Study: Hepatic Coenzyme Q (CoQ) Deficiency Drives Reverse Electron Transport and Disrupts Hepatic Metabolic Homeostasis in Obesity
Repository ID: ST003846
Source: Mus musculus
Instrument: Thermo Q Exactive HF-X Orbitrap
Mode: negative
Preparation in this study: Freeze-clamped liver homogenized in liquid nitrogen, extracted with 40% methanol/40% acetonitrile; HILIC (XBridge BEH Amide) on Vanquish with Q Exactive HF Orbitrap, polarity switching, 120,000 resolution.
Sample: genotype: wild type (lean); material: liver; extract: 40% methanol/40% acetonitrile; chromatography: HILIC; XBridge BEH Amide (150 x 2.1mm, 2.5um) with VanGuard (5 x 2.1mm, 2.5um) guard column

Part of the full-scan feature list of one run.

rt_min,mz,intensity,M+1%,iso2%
2.53,146.028,4.1e4,-,-
2.53,378.241,3.3e4,-,-
2.53,152.945,2.5e4,-,-
2.53,74.962,2.3e4,-,-
2.53,250.917,2.2e4,-,-
2.53,212.835,2.2e4,-,-
2.53,356.965,2.1e4,-,-
2.55,398.101,1.2e5,-,-
2.55,150.948,7.7e4,-,-
2.55,332.920,2.1e4,-,-
2.55,143.030,2.1e4,-,-
2.55,248.838,1.8e4,-,-
2.57,126.904,7.3e4,-,-
2.57,266.089,4.8e4,-,-
2.57,400.098,3.3e4,-,-
2.57,276.959,1.9e4,-,-
2.60,96.970,1.7e5,-,-
2.60,134.779,4.3e4,-,-
2.60,132.784,4.1e4,-,-
2.60,159.870,3.9e4,-,-
2.60,134.951,3.0e4,-,-
2.60,132.952,2.9e4,-,-
2.60,250.835,2.9e4,-,-
2.60,227.059,2.8e4,-,-
2.60,308.876,2.1e4,-,-
2.60,252.831,2.0e4,-,-
2.60,266.865,2.0e4,-,-
2.60,226.809,1.9e4,-,-
2.62,303.083,5.7e4,-,-
2.62,226.873,3.0e4,-,-
2.62,134.923,2.6e4,-,-
2.62,132.924,2.4e4,-,-
2.62,268.862,1.9e4,-,-
2.62,257.819,1.8e4,-,-
2.64,126.904,1.6e5,-,-
2.64,199.805,1.4e5,-,-
2.64,128.901,1.1e5,-,-
2.64,244.818,3.8e4,-,-
2.64,111.020,3.7e4,-,-
2.64,175.826,3.7e4,-,-
2.64,184.862,3.4e4,-,-
2.64,186.859,3.0e4,-,-
2.64,286.828,2.8e4,-,-
2.64,228.870,2.7e4,-,-
2.64,344.787,2.4e4,-,-
2.64,284.832,2.2e4,-,-
2.64,172.908,2.2e4,-,-
2.64,119.062,2.1e4,-,-
2.66,124.988,1.3e5,-,-
2.66,98.967,1.2e5,-,-
2.66,112.052,8.6e4,-,-
2.66,147.020,8.4e4,-,-
2.66,153.869,7.4e4,-,-
2.66,326.760,7.0e4,-,-
2.66,115.077,6.4e4,-,-
2.66,328.757,5.5e4,-,-
2.66,155.866,5.3e4,-,-
2.66,201.802,3.3e4,-,-
2.66,200.119,2.8e4,-,-
2.66,324.763,2.7e4,-,-
2.66,238.801,2.2e4,-,-
2.66,376.704,2.0e4,-,-
2.66,594.241,1.9e4,-,-
2.69,270.798,1.9e5,-,-
2.69,266.804,1.7e5,-,-
2.69,170.911,1.7e5,-,-
2.69,320.743,1.3e5,-,-
2.69,160.842,1.3e5,-,-
2.69,210.842,1.2e5,-,-
2.69,322.740,9.7e4,-,-
2.69,272.795,7.5e4,-,-
2.69,154.881,6.8e4,-,-
2.69,318.746,6.5e4,-,-
2.69,221.030,5.4e4,-,-
2.69,159.845,4.5e4,-,-
2.69,324.737,4.4e4,-,-
2.69,296.617,4.4e4,-,-
2.69,261.020,4.2e4,-,-
2.69,438.657,3.8e4,-,-
2.69,130.957,3.5e4,-,-
2.69,176.039,2.9e4,-,-
2.69,245.007,2.9e4,-,-
2.69,554.574,2.5e4,-,-
2.69,180.860,2.5e4,-,-
2.69,117.019,2.4e4,-,-
2.69,278.758,2.4e4,-,-
2.69,152.937,2.3e4,-,-
2.69,330.754,2.1e4,-,-
2.69,436.660,2.1e4,-,-
2.69,440.654,2.1e4,-,-
2.69,612.533,2.0e4,-,-
2.69,280.755,1.8e4,-,-
2.71,152.884,1.9e5,-,-
2.71,245.013,1.6e5,-,-
2.71,166.018,1.3e5,-,-
2.71,256.767,8.7e4,-,-
2.71,314.726,6.8e4,-,-
2.71,316.723,5.8e4,-,-
2.71,134.884,5.6e4,-,-
2.71,254.770,5.5e4,-,-
